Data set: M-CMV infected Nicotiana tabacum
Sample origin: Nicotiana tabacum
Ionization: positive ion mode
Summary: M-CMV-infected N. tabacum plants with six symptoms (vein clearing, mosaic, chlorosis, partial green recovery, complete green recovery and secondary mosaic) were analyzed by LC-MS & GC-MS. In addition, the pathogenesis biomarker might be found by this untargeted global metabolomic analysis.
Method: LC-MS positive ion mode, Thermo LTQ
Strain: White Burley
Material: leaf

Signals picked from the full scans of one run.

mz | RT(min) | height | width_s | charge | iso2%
223.0 | 4.73 | 8.2e4 | 2 | - | -
502.2 | 4.74 | 1.6e5 | 3 | 1 | -
507.4 | 4.75 | 1.6e5 | 2 | 1 | 9
215.9 | 4.77 | 4.3e5 | 2 | 1 | 5
199.0 | 4.77 | 2.2e5 | 3 | 1 | -
805.4 | 4.77 | 1.6e5 | 2 | 1 | -
221.2 | 4.77 | 1.1e5 | 2 | 1 | -
274.3 | 4.80 | 6.9e5 | 2 | 1 | 3
318.4 | 4.81 | 1.5e5 | 2 | 1 | -
346.2 | 4.82 | 2.5e6 | 2 | 1 | 4
351.3 | 4.82 | 6.8e5 | 2 | 1 | -
679.1 | 4.82 | 3.0e5 | 1 | 1 | 12
673.4 | 4.82 | 1.6e5 | 2 | - | -
674.0 | 4.82 | 1.2e5 | 2 | - | -
678.5 | 4.82 | 1.0e5 | 2 | - | -
213.2 | 4.82 | 8.8e4 | 2 | - | -
158.1 | 4.83 | 2.1e5 | 2 | - | -
244.2 | 4.85 | 3.2e5 | 2 | - | -
230.3 | 4.85 | 1.2e5 | 2 | 1 | -
245.2 | 4.85 | 9.7e4 | 2 | 1 | -
266.3 | 4.85 | 9.1e4 | 2 | - | -
240.2 | 4.85 | 8.8e4 | 2 | 1 | 15
186.2 | 4.87 | 3.5e5 | 2 | 1 | -
288.3 | 4.87 | 1.4e5 | 2 | 1 | 21
228.2 | 4.88 | 6.2e5 | 2 | 1 | -
282.3 | 4.88 | 2.8e5 | 2 | 1 | -
250.3 | 4.89 | 8.3e4 | 2 | 1 | 14
95.5 | 4.91 | 3.0e5 | 3 | - | -
288.4 | 4.92 | 3.0e5 | 2 | 1 | -
287.2 | 4.92 | 2.7e5 | 2 | - | -
345.4 | 4.92 | 2.4e5 | 2 | - | -
340.1 | 4.92 | 2.1e5 | 2 | 1 | -
322.1 | 4.92 | 7.7e4 | 2 | 1 | -
393.4 | 4.94 | 2.8e5 | 3 | 1 | 9
388.0 | 4.94 | 1.8e5 | 3 | 1 | 7
348.1 | 4.95 | 1.3e6 | 2 | 1 | 3
95.8 | 4.95 | 6.3e5 | 5 | - | -
353.4 | 4.95 | 4.5e5 | 2 | 1 | -
213.1 | 4.95 | 7.9e4 | 2 | - | -
291.4 | 4.95 | 7.6e4 | 2 | 1 | -
404.1 | 4.95 | 1.7e6 | 2 | 1 | 4
409.3 | 4.95 | 2.8e5 | 2 | 1 | 5
739.2 | 4.95 | 8.5e4 | 2 | 1 | -
789.9 | 4.95 | 7.8e4 | 2 | 1 | -
225.3 | 4.96 | 1.5e5 | 2 | - | -
371.3 | 4.96 | 1.4e5 | 2 | - | -
372.2 | 4.96 | 7.5e4 | 2 | 1 | -
302.4 | 4.98 | 1.1e5 | 2 | - | -
183.1 | 5.00 | 7.0e4 | 2 | - | -
345.4 | 5.01 | 1.5e5 | 4 | - | -
316.5 | 5.03 | 2.7e5 | 3 | 1 | -
287.3 | 5.03 | 1.3e5 | 5 | - | -
356.1 | 5.04 | 3.3e5 | 3 | 1 | -
361.4 | 5.04 | 2.3e5 | 3 | 1 | -
96.1 | 5.05 | 8.9e5 | 7 | - | -
311.2 | 5.05 | 2.0e5 | 2 | - | -
360.2 | 5.05 | 9.2e4 | 2 | - | -
318.3 | 5.05 | 8.3e4 | 2 | - | -
328.2 | 5.06 | 3.4e5 | 3 | 1 | -
330.4 | 5.06 | 1.2e5 | 2 | - | -
333.3 | 5.07 | 1.2e5 | 3 | - | -
631.4 | 5.08 | 2.4e5 | 2 | 1 | 7
626.2 | 5.08 | 2.3e5 | 2 | 1 | -
275.2 | 5.08 | 9.1e4 | 2 | 1 | -
312.0 | 5.08 | 8.2e4 | 2 | - | -
343.3 | 5.10 | 1.6e5 | 2 | - | -
337.3 | 5.12 | 5.8e5 | 2 | - | -
332.1 | 5.12 | 1.2e6 | 2 | 1 | 4
651.0 | 5.12 | 1.8e5 | 1 | 1 | 19
436.3 | 5.12 | 7.9e4 | 2 | - | -
744.9 | 5.12 | 7.5e4 | 2 | - | -
432.2 | 5.13 | 3.5e6 | 2 | 1 | 4
437.4 | 5.13 | 5.7e5 | 2 | 1 | 8
845.9 | 5.13 | 2.4e5 | 1 | 1 | -
851.2 | 5.13 | 1.6e5 | 1 | 1 | 21
294.2 | 5.13 | 1.1e5 | 2 | - | -
850.5 | 5.13 | 7.5e4 | 2 | - | -
431.6 | 5.14 | 3.2e5 | 2 | - | -
248.1 | 5.14 | 1.7e5 | 2 | - | -
751.3 | 5.14 | 1.5e5 | 4 | - | -
757.1 | 5.14 | 1.3e5 | 2 | 1 | -
752.0 | 5.14 | 1.2e5 | 2 | - | -
753.0 | 5.14 | 1.0e5 | 2 | - | -
338.1 | 5.14 | 4.1e5 | 2 | 1 | -
343.3 | 5.14 | 3.5e5 | 2 | 1 | -
303.2 | 5.14 | 2.9e5 | 2 | - | -
330.3 | 5.14 | 8.7e4 | 3 | - | -
234.1 | 5.14 | 7.7e4 | 3 | - | -
657.5 | 5.14 | 7.6e4 | 3 | 1 | -
612.2 | 5.16 | 9.5e4 | 2 | 1 | 13
640.2 | 5.16 | 1.2e6 | 2 | 1 | 8
645.5 | 5.16 | 9.9e5 | 2 | 1 | 9
701.5 | 5.16 | 9.3e4 | 2 | 1 | 21
713.1 | 5.16 | 8.4e4 | 2 | - | -
95.4 | 5.18 | 1.6e5 | 6 | - | -
328.2 | 5.18 | 9.3e4 | 2 | 1 | -
287.3 | 5.19 | 3.2e5 | 2 | 1 | -
345.4 | 5.19 | 2.9e5 | 2 | - | -
305.2 | 5.19 | 2.4e5 | 2 | 1 | -
668.2 | 5.19 | 7.0e4 | 2 | - | -
294.2 | 5.20 | 8.9e4 | 2 | - | -
310.3 | 5.20 | 8.1e4 | 2 | 1 | -
244.1 | 5.21 | 4.6e5 | 3 | 1 | 5
687.5 | 5.21 | 2.9e5 | 2 | 1 | 10
682.3 | 5.21 | 1.4e5 | 3 | 1 | 14
249.3 | 5.21 | 9.7e4 | 3 | 1 | -
370.1 | 5.21 | 1.1e5 | 2 | 1 | -
980.7 | 5.22 | 1.3e5 | 2 | - | -
340.1 | 5.22 | 1.2e5 | 2 | - | -
727.2 | 5.22 | 8.8e4 | 2 | 1 | -
654.3 | 5.23 | 1.8e6 | 2 | 1 | 6
659.5 | 5.23 | 1.2e6 | 2 | 1 | 9
374.1 | 5.23 | 1.5e5 | 2 | - | -
379.4 | 5.23 | 7.2e4 | 4 | 1 | -
668.2 | 5.23 | 7.3e4 | 2 | - | -
324.4 | 5.24 | 9.3e6 | 2 | 1 | 4
323.6 | 5.24 | 2.3e6 | 2 | - | -
647.4 | 5.24 | 1.4e6 | 2 | 1 | 9
346.5 | 5.24 | 1.3e6 | 2 | 1 | 3
669.4 | 5.24 | 8.6e5 | 2 | - | -
646.5 | 5.24 | 5.3e5 | 1 | - | -
668.6 | 5.24 | 3.7e5 | 2 | - | -
345.4 | 5.24 | 3.5e5 | 3 | - | -
322.6 | 5.24 | 2.6e5 | 2 | - | -
645.6 | 5.24 | 1.5e5 | 2 | - | -
667.6 | 5.24 | 1.0e5 | 1 | - | -
95.9 | 5.25 | 5.8e5 | 2 | - | -
301.3 | 5.25 | 1.6e5 | 2 | - | -
377.3 | 5.25 | 1.5e5 | 2 | - | -
378.1 | 5.25 | 9.3e4 | 3 | - | -
296.2 | 5.26 | 2.4e5 | 1 | 1 | -
294.1 | 5.26 | 9.0e4 | 2 | - | -
235.2 | 5.26 | 1.2e5 | 2 | 1 | -
729.4 | 5.26 | 8.7e4 | 2 | 1 | 14
340.2 | 5.27 | 1.4e6 | 2 | 1 | 3
701.5 | 5.27 | 3.2e5 | 2 | 1 | 11
696.3 | 5.27 | 1.5e5 | 2 | 1 | 8
671.5 | 5.27 | 1.4e5 | 2 | 1 | -
666.2 | 5.27 | 1.0e5 | 2 | - | -
306.2 | 5.27 | 8.6e4 | 2 | - | -
478.2 | 5.27 | 7.9e4 | 2 | 1 | -
249.3 | 5.28 | 2.0e5 | 2 | 1 | -
339.5 | 5.28 | 1.2e5 | 3 | - | -
338.5 | 5.28 | 1.4e5 | 4 | - | -
86.8 | 5.29 | 4.6e5 | 72 | - | -
360.1 | 5.30 | 1.1e6 | 2 | 1 | 4
365.2 | 5.30 | 5.3e5 | 2 | 1 | 5
359.4 | 5.30 | 2.1e5 | 2 | - | -
707.0 | 5.30 | 1.3e5 | 2 | 1 | -
343.2 | 5.30 | 9.1e4 | 3 | - | -
287.2 | 5.31 | 1.7e5 | 2 | - | -
743.5 | 5.31 | 7.7e4 | 2 | 1 | -
327.4 | 5.31 | 7.2e4 | 2 | - | -
578.3 | 5.32 | 1.3e5 | 4 | - | -
279.1 | 5.32 | 5.7e6 | 2 | 1 | 2
579.0 | 5.32 | 1.6e6 | 2 | 1 | 5
301.2 | 5.32 | 1.2e6 | 2 | 1 | -
574.0 | 5.32 | 6.5e5 | 3 | 1 | 7
295.8 | 5.32 | 6.3e5 | 2 | 1 | -
295.0 | 5.32 | 2.7e5 | 3 | - | -
504.3 | 5.32 | 2.1e5 | 1 | 1 | -
509.5 | 5.32 | 1.9e5 | 2 | 1 | -
578.1 | 5.32 | 1.4e5 | 3 | - | -
571.4 | 5.32 | 9.4e4 | 3 | - | -
572.8 | 5.33 | 3.3e5 | 2 | - | -
271.3 | 5.34 | 4.7e5 | 2 | 1 | -
324.0 | 5.34 | 4.3e5 | 2 | 1 | -
289.3 | 5.34 | 4.2e5 | 2 | - | -
329.4 | 5.34 | 2.5e5 | 2 | 1 | -
306.2 | 5.34 | 1.2e5 | 2 | - | -
294.3 | 5.34 | 7.8e4 | 2 | - | -
573.4 | 5.34 | 8.0e5 | 2 | - | -
399.3 | 5.36 | 1.3e5 | 2 | 1 | -
965.8 | 5.38 | 1.4e5 | 5 | 1 | 21
322.3 | 5.38 | 9.6e4 | 4 | - | -
288.4 | 5.39 | 2.4e5 | 2 | - | -
310.2 | 5.39 | 1.1e5 | 2 | 1 | -
699.6 | 5.40 | 3.6e5 | 2 | - | -
694.3 | 5.40 | 2.0e5 | 2 | 1 | -
289.3 | 5.41 | 4.9e6 | 2 | 1 | 4
635.1 | 5.41 | 2.7e6 | 2 | 1 | -
559.5 | 5.41 | 5.5e5 | 2 | 1 | 7
303.4 | 5.41 | 4.4e5 | 2 | - | -
633.7 | 5.41 | 1.9e5 | 1 | - | -
880.2 | 5.41 | 1.0e5 | 6 | 1 | -
632.5 | 5.41 | 8.9e4 | 5 | - | -
904.2 | 5.41 | 8.9e4 | 3 | 1 | -
419.9 | 5.41 | 8.4e4 | 2 | - | -
329.4 | 5.42 | 1.7e6 | 2 | 1 | 3
271.3 | 5.42 | 1.6e6 | 2 | 1 | 7
306.2 | 5.42 | 8.4e5 | 2 | 1 | -
397.1 | 5.42 | 1.4e5 | 2 | 1 | -
577.4 | 5.42 | 1.1e5 | 4 | - | -
324.1 | 5.42 | 5.8e6 | 2 | 1 | 3
630.0 | 5.42 | 2.3e5 | 2 | - | -
629.4 | 5.42 | 2.3e5 | 4 | - | -
628.5 | 5.42 | 2.0e5 | 2 | - | -
304.2 | 5.43 | 1.3e6 | 2 | 1 | -
309.4 | 5.43 | 2.1e5 | 2 | - | -
287.1 | 5.44 | 1.3e5 | 2 | - | -
96.0 | 5.45 | 2.9e5 | 15 | - | -
537.5 | 5.45 | 1.1e5 | 2 | 1 | -
268.2 | 5.47 | 1.1e5 | 2 | 1 | -
316.2 | 5.48 | 1.4e5 | 5 | - | -
299.3 | 5.48 | 7.4e4 | 2 | - | -
289.3 | 5.48 | 2.6e6 | 2 | 1 | 3
635.3 | 5.48 | 2.1e6 | 2 | 1 | 9
329.4 | 5.48 | 1.7e6 | 2 | 1 | 4
306.2 | 5.48 | 1.7e6 | 2 | 1 | 2
271.3 | 5.48 | 1.2e6 | 2 | 1 | 3
634.6 | 5.48 | 5.0e5 | 2 | - | -
305.5 | 5.48 | 2.7e5 | 2 | - | -
559.6 | 5.48 | 2.4e5 | 2 | 1 | 9
303.3 | 5.48 | 1.9e5 | 2 | - | -
325.1 | 5.48 | 1.1e5 | 2 | - | -
322.3 | 5.48 | 8.0e4 | 2 | - | -
321.3 | 5.48 | 7.2e4 | 4 | - | -
629.2 | 5.48 | 7.0e4 | 2 | - | -
323.7 | 5.49 | 5.4e5 | 2 | - | -
612.3 | 5.51 | 1.0e5 | 4 | 1 | -
318.2 | 5.51 | 8.6e4 | 5 | - | -
379.2 | 5.52 | 3.2e5 | 2 | 1 | 5
384.4 | 5.52 | 6.9e4 | 2 | - | -
758.7 | 5.53 | 2.1e5 | 5 | 1 | -
780.7 | 5.53 | 1.6e5 | 3 | 1 | 24
324.1 | 5.53 | 6.6e5 | 2 | 1 | 7
289.3 | 5.53 | 3.4e5 | 2 | - | -
329.4 | 5.53 | 3.2e5 | 2 | 1 | -
271.4 | 5.53 | 2.0e5 | 2 | - | -
95.5 | 5.54 | 1.1e5 | 4 | - | -
769.7 | 5.55 | 1.0e6 | 3 | 1 | 13
764.4 | 5.55 | 5.6e5 | 3 | 1 | 14
758.2 | 5.59 | 8.4e4 | 4 | - | -
329.4 | 5.60 | 7.9e4 | 2 | - | -
332.2 | 5.61 | 2.5e5 | 2 | 1 | 7
885.7 | 5.61 | 6.5e5 | 10 | 1 | 25
907.7 | 5.61 | 4.0e5 | 6 | 1 | 28
699.7 | 5.61 | 1.6e5 | 17 | - | -
721.8 | 5.61 | 8.9e4 | 11 | 1 | 27
867.0 | 5.61 | 8.7e4 | 2 | 1 | 16
90.9 | 5.61 | 7.9e4 | 4 | - | -
307.9 | 5.62 | 1.1e5 | 2 | - | -
496.5 | 5.63 | 7.6e4 | 2 | 1 | 17
443.7 | 5.65 | 7.0e4 | 2 | - | -
959.8 | 5.66 | 1.3e6 | 2 | 1 | 17
954.5 | 5.66 | 3.8e5 | 3 | 1 | 21
444.3 | 5.66 | 3.2e5 | 2 | 1 | 6
536.2 | 5.67 | 2.1e5 | 2 | 1 | -
538.2 | 5.67 | 7.1e4 | 3 | 1 | 22
256.4 | 5.72 | 1.5e5 | 2 | 1 | -
871.8 | 5.72 | 1.2e5 | 13 | 1 | -
915.8 | 5.72 | 9.6e4 | 4 | 1 | 29
306.1 | 5.72 | 4.3e5 | 2 | 1 | 3
311.4 | 5.72 | 1.1e5 | 2 | 1 | -
289.3 | 5.72 | 9.4e4 | 2 | 1 | -
95.5 | 5.72 | 7.3e4 | 4 | - | -
612.5 | 5.73 | 1.4e5 | 6 | 1 | -
685.3 | 5.73 | 8.6e4 | 5 | 1 | -
777.8 | 5.76 | 2.7e5 | 5 | 1 | -
348.2 | 5.77 | 1.7e6 | 2 | 1 | 3
772.5 | 5.77 | 1.4e5 | 5 | 1 | -
947.1 | 5.77 | 8.9e4 | 3 | 1 | -
683.0 | 5.78 | 8.7e5 | 2 | 1 | -
353.5 | 5.78 | 8.6e5 | 2 | 1 | 3
96.0 | 5.83 | 2.3e5 | 12 | - | -
941.9 | 5.84 | 2.5e5 | 5 | 1 | 18
936.6 | 5.84 | 8.7e4 | 4 | 1 | -
766.4 | 5.85 | 1.3e5 | 3 | 1 | 19
771.8 | 5.86 | 3.4e5 | 3 | 1 | -
786.8 | 5.90 | 1.0e5 | 6 | 1 | 19
904.3 | 5.90 | 7.0e4 | 8 | - | -
803.8 | 5.92 | 1.3e5 | 6 | 1 | -
876.7 | 5.92 | 7.8e4 | 23 | - | -
808.8 | 5.96 | 1.1e5 | 2 | 1 | 21
806.8 | 5.96 | 9.9e4 | 2 | 1 | -
95.5 | 5.96 | 9.1e4 | 9 | - | -
96.2 | 5.97 | 4.8e5 | 4 | - | -
284.5 | 5.97 | 1.2e5 | 2 | 1 | -
797.8 | 5.99 | 1.5e6 | 4 | 1 | 13
792.5 | 5.99 | 1.4e6 | 3 | 1 | 17
391.2 | 6.00 | 4.1e5 | 2 | 1 | -
791.9 | 6.00 | 2.8e5 | 3 | - | -
413.5 | 6.00 | 8.2e4 | 2 | 1 | -
388.2 | 6.02 | 1.4e5 | 2 | 1 | -
376.2 | 6.03 | 2.7e6 | 2 | 1 | 3
739.1 | 6.03 | 1.8e6 | 2 | 1 | 7
738.1 | 6.03 | 3.2e5 | 3 | - | -
714.5 | 6.03 | 1.2e5 | 4 | 1 | 16
359.3 | 6.03 | 1.2e5 | 2 | 1 | -
381.5 | 6.04 | 8.6e5 | 2 | 1 | 4
736.9 | 6.04 | 1.1e5 | 3 | - | -
700.5 | 6.08 | 2.9e5 | 10 | - | -
417.5 | 6.11 | 5.3e5 | 2 | 1 | 5
96.1 | 6.11 | 2.4e5 | 4 | - | -
413.0 | 6.11 | 1.3e5 | 2 | 1 | -
809.8 | 6.11 | 1.1e5 | 3 | - | -
805.5 | 6.12 | 8.9e6 | 2 | 1 | -
395.3 | 6.12 | 6.3e6 | 2 | 1 | 4
811.2 | 6.12 | 4.1e6 | 2 | 1 | 10
394.7 | 6.12 | 7.1e5 | 4 | - | -
803.2 | 6.12 | 3.2e5 | 2 | 1 | -
826.6 | 6.12 | 1.4e5 | 4 | 1 | -
714.4 | 6.12 | 1.2e5 | 2 | 1 | -
409.0 | 6.12 | 9.4e4 | 1 | - | -
810.4 | 6.13 | 3.2e5 | 2 | - | -
410.4 | 6.13 | 1.3e5 | 3 | - | -
613.6 | 6.15 | 8.3e4 | 4 | - | -
611.5 | 6.15 | 2.5e5 | 7 | 1 | -
608.5 | 6.16 | 5.4e5 | 4 | 1 | -
906.2 | 6.17 | 8.4e4 | 16 | - | -
967.9 | 6.17 | 1.1e5 | 5 | 1 | 26
95.6 | 6.18 | 7.4e4 | 4 | - | -
610.5 | 6.19 | 6.7e5 | 6 | - | -
634.5 | 6.20 | 2.2e5 | 4 | 1 | -
879.8 | 6.20 | 7.9e4 | 5 | - | -
798.5 | 6.20 | 7.4e4 | 4 | - | -
699.9 | 6.22 | 1.2e5 | 7 | - | -
160.9 | 6.23 | 1.3e5 | 16 | - | -
800.4 | 6.23 | 1.1e5 | 5 | 1 | -
880.2 | 6.24 | 1.3e5 | 13 | - | -
700.5 | 6.26 | 3.6e5 | 10 | 1 | -
876.8 | 6.26 | 8.6e4 | 10 | 1 | -
904.0 | 6.26 | 8.1e4 | 12 | - | -
768.5 | 6.26 | 2.2e5 | 4 | 1 | 15
638.5 | 6.26 | 2.2e5 | 3 | 1 | 14
186.8 | 6.28 | 1.3e5 | 6 | - | -
93.0 | 6.31 | 9.7e4 | 15 | - | -
95.6 | 6.34 | 1.9e5 | 6 | - | -
195.8 | 6.38 | 3.1e5 | 22 | - | -
96.7 | 6.38 | 2.8e6 | 16 | - | -
180.1 | 6.38 | 1.0e5 | 44 | - | -
96.0 | 6.40 | 6.8e5 | 9 | - | -
97.8 | 6.41 | 9.8e4 | 19 | - | -
195.1 | 6.47 | 7.5e4 | 15 | - | -
96.0 | 6.47 | 5.6e5 | 3 | - | -
115.9 | 6.47 | 1.5e5 | 20 | - | -
198.0 | 6.47 | 1.0e5 | 33 | - | -
105.9 | 6.50 | 7.5e4 | 23 | - | -
95.5 | 6.52 | 1.3e5 | 4 | - | -
96.1 | 6.77 | 1.1e5 | 3 | - | -
